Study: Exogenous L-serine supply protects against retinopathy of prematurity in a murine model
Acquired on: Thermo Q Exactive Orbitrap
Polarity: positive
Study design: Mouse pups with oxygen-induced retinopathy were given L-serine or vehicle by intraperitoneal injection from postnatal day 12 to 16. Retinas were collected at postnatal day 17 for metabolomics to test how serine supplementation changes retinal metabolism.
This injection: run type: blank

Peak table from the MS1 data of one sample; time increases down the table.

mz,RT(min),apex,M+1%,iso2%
229.235,1.36,6.1e3,-,-
258.975,1.38,7.1e3,-,-
118.032,1.38,6.9e3,-,-
256.299,1.38,6.3e3,-,-
167.092,1.40,5.1e4,-,-
123.066,1.40,5.1e4,-,-
170.092,1.40,4.8e4,-,-
156.076,1.40,4.8e4,-,-
89.071,1.40,4.6e4,-,-
139.097,1.40,4.5e4,-,-
103.087,1.40,4.3e4,-,-
179.092,1.40,4.3e4,-,-
141.077,1.40,4.2e4,-,-
163.097,1.40,4.2e4,-,-
115.087,1.40,4.0e4,-,-
165.077,1.40,3.9e4,-,-
116.082,1.40,3.8e4,-,-
193.108,1.40,3.5e4,-,-
153.077,1.40,3.4e4,-,-
181.108,1.40,3.3e4,-,-
129.066,1.40,3.1e4,-,-
131.081,1.40,3.1e4,-,-
138.102,1.40,2.9e4,-,-
142.097,1.40,2.7e4,-,-
124.050,1.40,2.7e4,-,-
142.061,1.40,2.3e4,-,-
150.102,1.40,2.3e4,-,-
139.061,1.40,2.0e4,-,-
153.065,1.40,1.2e4,-,-
105.074,1.40,6.7e3,-,-
234.911,1.42,7.1e3,-,-
150.054,1.42,6.5e3,-,-
292.070,1.42,5.9e3,-,-
339.288,1.47,6.1e3,-,-
219.047,1.52,1.5e4,-,-
78.360,1.52,7.0e3,-,-
532.438,1.54,1.6e4,-,-
323.000,1.54,1.3e4,-,-
238.914,1.54,7.8e3,-,-
412.889,1.54,7.3e3,-,-
638.570,1.54,7.3e3,-,-
212.164,1.54,6.7e3,-,-
127.061,1.56,5.3e4,-,-
139.061,1.56,5.1e4,-,-
150.066,1.56,5.0e4,-,-
144.076,1.56,5.0e4,-,-
127.050,1.56,4.9e4,-,-
139.086,1.56,4.7e4,-,-
195.087,1.56,4.7e4,-,-
168.076,1.56,4.6e4,-,-
184.107,1.56,4.6e4,-,-
111.067,1.56,4.4e4,-,-
176.092,1.56,4.1e4,-,-
129.066,1.56,4.1e4,-,-
175.097,1.56,3.9e4,-,-
187.003,1.56,3.9e4,-,-
116.082,1.56,3.9e4,-,-
151.061,1.56,3.9e4,-,-
191.092,1.56,3.9e4,-,-
107.061,1.56,3.7e4,-,-
115.050,1.56,3.6e4,-,-
143.081,1.56,3.6e4,-,-
161.082,1.56,3.5e4,-,-
99.092,1.56,3.5e4,-,-
154.061,1.56,3.4e4,-,-
145.097,1.56,3.2e4,-,-
155.081,1.56,3.1e4,-,-
177.076,1.56,3.0e4,-,-
169.072,1.56,3.0e4,-,-
128.045,1.56,2.8e4,-,-
129.102,1.56,2.8e4,-,-
120.056,1.56,2.6e4,-,-
150.077,1.56,2.5e4,-,-
101.035,1.56,2.5e4,-,-
121.076,1.56,2.4e4,-,-
133.061,1.56,2.4e4,-,-
172.071,1.56,2.3e4,-,-
114.055,1.56,2.3e4,-,-
91.051,1.56,2.2e4,-,-
141.102,1.56,2.2e4,-,-
93.045,1.56,2.2e4,-,-
82.066,1.56,2.1e4,-,-
139.050,1.56,2.0e4,-,-
102.055,1.56,2.0e4,-,-
252.108,1.56,2.0e4,-,-
89.035,1.56,1.9e4,-,-
225.097,1.56,1.9e4,-,-
153.102,1.56,1.7e4,-,-
147.076,1.56,1.6e4,-,-
87.092,1.56,1.4e4,-,-
173.080,1.56,1.3e4,-,-
133.076,1.56,1.1e4,-,-
267.108,1.56,1.0e4,-,-
121.051,1.56,1.0e4,-,-
129.054,1.56,8.2e3,-,-
203.138,1.59,7.5e3,-,-
388.341,1.63,9.0e3,-,-
421.334,1.63,7.8e3,-,-
123.964,1.65,4.4e4,-,-
194.153,1.65,3.4e4,-,-
137.107,1.65,1.6e4,-,-
210.898,1.65,9.6e3,-,-
429.011,1.65,7.1e3,-,-
193.143,1.65,6.0e3,-,-
147.012,1.68,1.6e4,-,-
198.987,1.68,1.0e4,-,-
236.909,1.70,7.2e3,-,-
78.359,1.70,6.7e3,-,-
69.034,1.72,1.1e4,-,-
144.927,1.72,6.9e3,-,-
131.162,1.72,6.7e3,-,-
136.075,1.74,6.8e3,-,-
93.070,1.74,6.2e3,-,-
221.897,1.76,1.7e4,-,-
447.346,1.76,1.1e4,-,-
204.014,1.76,7.0e3,-,-
74.109,1.79,9.4e3,-,-
420.318,1.79,7.9e3,-,-
124.112,1.79,6.8e3,-,-
242.283,1.79,5.9e3,-,-
130.966,1.81,4.8e4,-,-
145.014,1.81,3.3e4,-,-
146.947,1.81,1.9e4,-,-
235.060,1.81,1.8e4,-,-
170.064,1.81,9.8e3,-,-
209.153,1.81,7.6e3,-,-
311.261,1.81,5.9e3,-,-
144.950,1.83,4.1e4,-,-
129.054,1.87,7.2e3,-,-
182.092,1.87,6.2e3,-,-
191.110,1.89,7.6e3,-,-
274.273,1.89,6.7e3,-,-
113.054,1.92,8.3e3,-,-
78.360,1.92,7.6e3,-,-
91.051,1.94,2.0e4,-,-
315.300,1.94,9.4e3,-,-
198.184,1.94,5.9e3,-,-
721.644,1.96,9.0e3,-,-
231.046,1.96,7.4e3,-,-
240.000,1.96,7.0e3,-,-
365.272,1.96,6.0e3,-,-
355.933,1.96,5.9e3,-,-
89.035,1.98,2.5e4,-,-
102.066,1.98,2.3e4,-,-
103.050,1.98,1.5e4,-,-
144.076,1.98,1.0e4,-,-
132.076,1.98,9.2e3,-,-
113.046,1.98,8.3e3,-,-
185.153,1.98,6.5e3,-,-
345.097,1.98,6.1e3,-,-
365.047,2.03,2.1e4,-,-
203.138,2.03,8.9e3,-,-
84.694,2.05,8.7e3,-,-
199.984,2.05,7.2e3,-,-
368.424,2.05,7.1e3,-,-
292.070,2.05,6.6e3,-,-
412.889,2.05,6.6e3,-,-
353.935,2.07,1.4e4,-,-
105.074,2.11,7.1e3,-,-
98.097,2.11,6.9e3,-,-
167.018,2.16,1.5e4,-,-
87.092,2.18,6.1e3,-,-
316.283,2.18,6.1e3,-,-
135.101,2.20,6.4e3,-,-
194.885,2.25,3.4e4,-,-
750.560,2.25,1.5e4,-,-
663.452,2.25,1.4e4,-,-
350.075,2.25,6.3e3,-,-
399.346,2.25,6.2e3,-,-
251.046,2.27,6.9e3,-,-
191.073,2.27,6.9e3,-,-
680.478,2.27,6.8e3,-,-
214.252,2.27,6.5e3,-,-
533.441,2.29,6.5e3,-,-
259.117,2.29,6.5e3,-,-
144.076,2.31,9.3e3,-,-
120.056,2.31,7.6e3,-,-
151.086,2.33,7.4e3,-,-
200.073,2.33,6.8e3,-,-
219.898,2.35,1.6e4,-,-
231.046,2.38,6.5e3,-,-
259.189,2.38,6.1e3,-,-
147.012,2.40,1.8e4,-,-
146.948,2.40,1.5e4,-,-
212.896,2.40,8.6e3,-,-
196.884,2.40,8.4e3,-,-
74.086,2.40,8.1e3,-,-
664.455,2.40,6.9e3,-,-
245.023,2.42,2.1e4,-,-
139.097,2.44,5.1e4,-,-
142.097,2.44,4.9e4,-,-
167.092,2.44,4.8e4,-,-
89.035,2.44,4.3e4,-,-
129.066,2.44,4.1e4,-,-
126.102,2.44,4.1e4,-,-
179.092,2.44,3.8e4,-,-
99.067,2.44,3.7e4,-,-
153.077,2.44,3.6e4,-,-
99.092,2.44,3.5e4,-,-
142.061,2.44,3.3e4,-,-
